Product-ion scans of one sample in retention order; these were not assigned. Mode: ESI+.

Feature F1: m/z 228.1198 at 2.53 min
186.954 100
209.970 59
150.900 56

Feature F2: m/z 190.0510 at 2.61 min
190.047 100
172.978 27
113.959 19
172.037 15
173.039 14

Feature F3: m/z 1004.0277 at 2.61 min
943.995 100
945.017 32
943.730 14
946.005 10
786.684 9
476.724 8
667.647 8
943.906 8
841.208 8
518.965 8
640.643 7
916.989 7
677.943 7
943.185 7
738.697 7
788.852 6
817.723 5
713.799 5
979.629 4
889.633 4

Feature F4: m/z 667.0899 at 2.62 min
622.026 100
539.991 13
291.945 13
331.946 10
622.097 10
623.028 9
308.886 8
281.012 8
408.779 8
312.002 8
333.956 7
450.797 7
413.972 7
624.036 6
525.873 6
289.948 6
625.040 6
578.313 6
373.960 5
475.995 5
352.939 4
477.983 4

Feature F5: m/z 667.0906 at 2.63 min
622.025 100
623.040 23
415.964 11
478.988 11
446.900 11
479.250 10
233.071 9
371.955 9
437.183 9
455.994 9
521.010 8
526.507 8
250.912 8
413.969 8
540.014 7
622.132 7
414.887 7
475.992 7
594.071 6
477.990 6
475.868 6
558.020 5
444.912 5

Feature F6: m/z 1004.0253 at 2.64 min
943.990 100
83.023 20
552.773 19
945.010 19
502.338 19
208.108 18
855.832 18
757.913 14
944.229 14
228.116 13
591.834 13
821.767 12
552.942 12
489.921 11
923.348 11
500.979 11
941.000 10
750.349 9
654.054 8
912.948 7
947.186 7
947.053 4

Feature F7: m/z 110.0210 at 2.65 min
98.510 100
87.008 57
89.509 41
88.023 38

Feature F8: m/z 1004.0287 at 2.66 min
943.991 100
944.985 33
945.033 16
107.967 14
250.994 14
707.752 13
353.081 12
852.608 12
812.650 11
847.909 10
859.010 10
812.455 10
843.827 9
552.999 9
943.877 9
944.077 9
810.697 8
775.647 8
798.898 8
474.707 8
514.813 8
780.833 8
629.153 7
944.131 4

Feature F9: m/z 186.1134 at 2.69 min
163.120 100
181.130 48
127.095 35
158.099 31
161.944 30
117.010 29
107.953 26
130.124 22
163.937 21
145.986 6

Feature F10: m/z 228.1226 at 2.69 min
228.122 100
195.129 24
186.958 24
149.063 18
145.927 16
97.970 13
165.065 11

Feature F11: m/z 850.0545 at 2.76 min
807.996 100
228.200 44
695.984 42
503.991 41
504.788 40
810.020 35
676.057 34
806.581 33
719.910 32
778.686 27
228.127 26
605.670 26
808.942 24
850.053 24
583.966 23
677.996 23
319.937 23
454.013 22
637.412 20
740.875 18
623.217 18
508.952 17
699.926 17
726.695 16
787.988 15
563.953 15
809.006 14
808.071 13

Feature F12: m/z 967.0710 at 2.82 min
922.007 100
923.007 30
789.982 21
678.004 8
924.004 6
921.891 6

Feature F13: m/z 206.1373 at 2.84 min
206.137 100
188.126 14
76.076 13
102.054 11
186.947 11
181.946 9
153.961 8

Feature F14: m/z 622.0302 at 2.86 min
622.033 100
393.979 11
351.961 9
331.952 8
269.940 7
477.985 7
558.024 5
455.996 5
244.924 4
290.934 4
413.980 4
540.009 4
330.890 4
539.982 4
267.954 3
395.967 3
173.037 3
208.963 3
249.905 3
370.294 3
227.928 3
336.730 3
310.970 3
457.984 3
569.096 3
391.961 3
435.971 3
311.960 2

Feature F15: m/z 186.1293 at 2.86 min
163.114 100
145.103 95
145.930 71
181.951 60
165.120 55
130.956 53
181.972 53
164.125 49
169.087 47
127.092 45
139.964 41
181.123 38
131.974 38
142.087 38
156.946 37
117.935 35
146.088 30
114.970 25
128.947 10
169.166 7

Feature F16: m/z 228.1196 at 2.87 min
228.118 100
107.969 28
163.937 15

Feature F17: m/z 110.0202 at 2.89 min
98.511 100
110.018 25
89.504 24
90.512 22
87.003 5
100.695 5

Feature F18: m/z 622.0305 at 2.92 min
622.025 100
331.953 11
540.011 7
558.012 5
225.929 4
267.939 4
477.991 3
455.985 3
289.940 3
478.983 3
494.019 2
373.959 2
418.953 2
531.122 2
333.960 2
529.150 2
238.914 2
247.930 2
330.999 2
349.966 2
415.969 2
393.975 2
411.969 2
496.002 2
347.964 2
269.937 2
352.964 2
309.995 2

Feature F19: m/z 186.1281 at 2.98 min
163.116 100
125.032 29
89.045 25
145.098 24
119.953 23
130.121 18
181.127 18

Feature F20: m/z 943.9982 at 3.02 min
943.992 100
586.786 15
516.786 15
908.953 14
665.594 11
886.033 10
363.199 10
231.108 10
681.995 10
776.878 9
793.798 8
865.832 8
698.593 8
610.793 7
689.732 7
586.610 6
795.851 5
725.988 5

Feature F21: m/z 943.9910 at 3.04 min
943.994 100
234.014 24
864.044 20
300.048 19
540.987 16
642.879 15
568.708 13
440.778 11
650.906 11
757.555 11
595.118 11
512.789 11
788.663 11
785.041 9
821.381 8
835.727 8
683.778 8
608.071 7
844.282 7
758.423 6
939.911 5
779.005 4

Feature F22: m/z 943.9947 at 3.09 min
943.997 100
571.911 15
672.333 11
861.325 11
820.666 10
401.090 10
798.179 9
759.139 8
675.794 8
719.227 7
446.768 7
749.679 7
774.799 6
687.327 6
456.109 6
851.168 6
648.636 5
885.888 5
602.546 4
740.716 4
769.762 4
874.905 4

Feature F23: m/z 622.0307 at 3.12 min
622.023 100
539.998 11
475.984 7
269.946 4
229.924 4
268.929 4
247.941 3
576.937 3
394.980 3
227.932 3
398.958 3
287.944 3
351.957 3
456.027 3
230.919 3
403.012 3
270.918 3
333.937 3
478.008 3
558.018 3
455.976 2
461.958 2
285.963 2
540.989 2
271.956 2
377.988 2
393.972 2
243.941 2

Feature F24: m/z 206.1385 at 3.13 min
206.141 100
177.967 12
121.011 9
170.120 9
159.014 9
188.126 9
192.995 9
135.042 6
186.963 5

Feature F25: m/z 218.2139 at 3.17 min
172.018 100
185.033 100
183.098 90
186.111 26

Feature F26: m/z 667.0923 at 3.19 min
622.037 100
623.042 31
457.977 27
549.845 21
400.932 18
434.788 17
411.880 17
540.892 17
264.895 17
403.002 16
373.967 16
646.218 16
531.992 15
248.918 14
591.507 13
393.190 13
450.913 13
418.854 12
475.986 11
267.936 11
624.096 11
407.086 10
402.868 10
279.192 10
438.687 9
446.091 8
331.941 7
605.021 7

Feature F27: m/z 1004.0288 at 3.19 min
943.988 100
945.006 17
743.294 11
170.079 9
346.777 9
301.137 8
386.861 8
767.941 7
848.228 7
912.672 7
728.690 7
944.123 7
945.168 6
781.308 6
714.059 6
931.632 6
929.893 6
680.082 5

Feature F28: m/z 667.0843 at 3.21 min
622.030 100
623.022 21
311.943 19
289.942 18
274.938 16
287.947 12
204.990 12
535.600 12
623.057 12
540.034 10
276.087 10
338.034 10
328.079 9
413.956 9
624.010 9
588.992 8
492.276 8
558.011 8
394.964 8
405.943 7
530.862 7
622.139 6
486.154 6
145.854 6
627.372 6

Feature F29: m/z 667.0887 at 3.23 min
622.028 100
397.141 14
476.091 12
228.931 10
642.310 10
566.719 10
290.908 10
623.074 9
265.950 9
594.974 9
263.903 8
632.903 8
540.020 8
331.963 7
623.021 7
627.157 7
607.171 7
475.987 6
581.821 6
395.957 5
544.641 5
351.958 5
559.033 5

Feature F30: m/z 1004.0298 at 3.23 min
943.982 100
498.931 13
742.840 12
552.093 10
771.496 10
910.990 10
544.094 9
668.039 9
558.002 8
586.034 7
945.006 7
538.723 7
944.970 6
683.875 5

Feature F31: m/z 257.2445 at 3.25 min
257.243 100
93.070 28
237.943 21
234.951 15
219.098 15
233.028 14
183.024 12
239.236 9
194.933 9
181.156 5

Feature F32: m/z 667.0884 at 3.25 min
622.031 100
540.004 23
468.038 13
407.864 13
477.980 11
290.924 11
646.173 10
186.958 10
623.020 9
464.696 9
245.933 9
622.127 9
664.590 9
512.743 7
493.816 7
484.982 7
412.830 6
544.815 6
527.804 6
624.022 6
448.048 5
436.968 5
540.998 4
506.949 4

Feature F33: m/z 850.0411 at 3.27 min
807.992 100
675.974 21
778.605 21
809.026 18
686.433 17
543.963 17
118.970 15
496.173 14
686.240 14
621.653 14
536.699 14
541.972 13
543.914 12
451.959 11
446.081 10
314.740 10
526.878 10
411.938 9
463.063 9
678.718 7

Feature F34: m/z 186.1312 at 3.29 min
163.109 100
181.951 83
145.119 49
145.099 36
142.083 31
163.129 28
99.058 26
164.109 24
168.098 24
127.086 18
164.142 17
144.122 16
125.984 14

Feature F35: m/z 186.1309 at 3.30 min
163.114 100
145.106 47
127.098 22
89.041 18
142.968 18
161.989 17
181.104 16
117.931 14
166.994 10
99.062 7
144.959 6

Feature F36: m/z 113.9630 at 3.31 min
114.090 100
113.074 40
114.054 31
113.964 21

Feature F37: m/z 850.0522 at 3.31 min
808.000 100
809.038 34
789.815 21
808.158 19
228.089 17
262.007 17
371.005 14
642.282 14
592.786 13
440.742 13
460.989 13
610.816 12
668.753 10
675.978 10
232.920 10
663.832 10
431.942 10
645.055 10
738.893 9
633.778 9
741.791 8
536.996 8
808.953 8
543.983 8
791.966 8
407.096 7
388.789 6
563.961 6

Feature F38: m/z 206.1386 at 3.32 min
206.137 100
170.111 11
163.067 11
102.055 7
183.003 7

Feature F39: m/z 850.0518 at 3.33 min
808.007 100
436.898 39
452.961 36
626.034 33
602.864 33
525.089 32
228.124 32
729.615 31
809.005 31
259.056 31
765.934 28
808.055 28
284.161 24
675.973 23
756.785 22
544.987 21
648.048 21
647.750 20
677.010 19
480.113 17
626.945 15
563.071 13
518.902 9
629.886 9
814.525 8
814.801 8
622.628 5

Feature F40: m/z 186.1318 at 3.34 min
163.114 100
186.129 81
163.938 38
133.101 25
145.104 24
181.946 23
162.105 22
143.953 22
127.089 19
116.975 18
127.975 12
142.083 11
141.984 8
162.973 7

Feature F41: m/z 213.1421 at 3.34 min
213.141 100
195.127 17
197.149 14
125.986 12
111.035 12
197.115 10
109.066 10
131.029 9

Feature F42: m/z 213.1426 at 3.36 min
213.140 100
195.130 11
179.097 8
195.065 8
125.988 8
135.116 7
162.005 7
149.136 6
153.049 6
155.068 6
149.941 5
129.054 4
159.058 4
196.132 4
167.952 4
194.116 4
157.078 3

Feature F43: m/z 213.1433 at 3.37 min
213.143 100
170.958 9
167.088 7
194.965 6
195.129 6
125.987 6
89.056 6
177.123 5
179.144 5
128.966 1

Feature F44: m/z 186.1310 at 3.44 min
163.115 100
186.129 81
145.104 79
127.092 34
169.083 27
164.113 23
81.070 22
169.119 21
170.988 17
143.965 16
169.004 16
162.907 15
118.942 13
145.929 10
97.993 9

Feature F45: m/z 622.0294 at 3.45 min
622.030 100
540.001 11
269.934 7
290.925 5
413.979 5
393.974 5
558.014 5
252.940 5
351.972 5
207.955 4
333.959 4
532.483 4
335.262 4
227.929 3
477.985 3
195.100 3
268.980 3
208.969 3
331.214 3
205.959 3
248.910 3
254.929 3
272.943 3
228.909 3
250.904 3
337.946 3
217.040 3
507.184 3

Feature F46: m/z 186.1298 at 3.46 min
163.113 100
186.128 61
145.104 44
105.934 34
164.115 28
163.937 20
168.116 17
169.077 17
140.995 16
145.928 16
103.061 16
158.120 13
128.956 10
144.961 10
159.114 7
181.952 6
181.123 5

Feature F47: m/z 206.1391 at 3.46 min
206.137 100
170.118 40
103.075 19
146.058 19
95.051 14
140.949 5

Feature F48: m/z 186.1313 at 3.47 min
163.116 100
145.104 58
186.129 51
127.094 28
140.073 24
107.050 18
128.094 18
144.002 16
146.098 16
146.126 16
164.119 15
179.001 13
170.084 12
181.955 8
139.115 8

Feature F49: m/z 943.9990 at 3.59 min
943.999 100
884.063 13
614.893 12
614.948 11
707.254 8
887.036 8
678.519 7
656.743 7
699.941 7
304.953 7
688.617 6
834.562 6
782.940 6
849.977 5
910.053 3

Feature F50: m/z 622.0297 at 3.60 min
622.030 100
540.002 14
558.004 5
147.961 5
270.934 4
300.824 4
323.793 4
289.948 3
564.745 3
351.960 3
477.012 3
311.953 3
456.982 3
520.004 3
430.002 3
313.199 3
505.899 3
248.919 3
365.139 3
309.948 3
420.848 3
331.951 3
229.924 3
239.946 3
578.809 2
287.943 2
568.948 2
581.956 2

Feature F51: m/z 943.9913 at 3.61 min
943.986 100
754.023 13
354.913 11
848.095 10
576.839 9
733.124 8
290.053 7
456.786 7
565.039 7
929.152 6
698.971 6
922.013 6
602.797 6
936.484 5
844.868 4
884.138 4
440.879 3
840.610 2

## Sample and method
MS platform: maXis
Run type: blank
Method: C18 reverse phase, ESI positive, maXis
Title: Children Saliva
MassIVE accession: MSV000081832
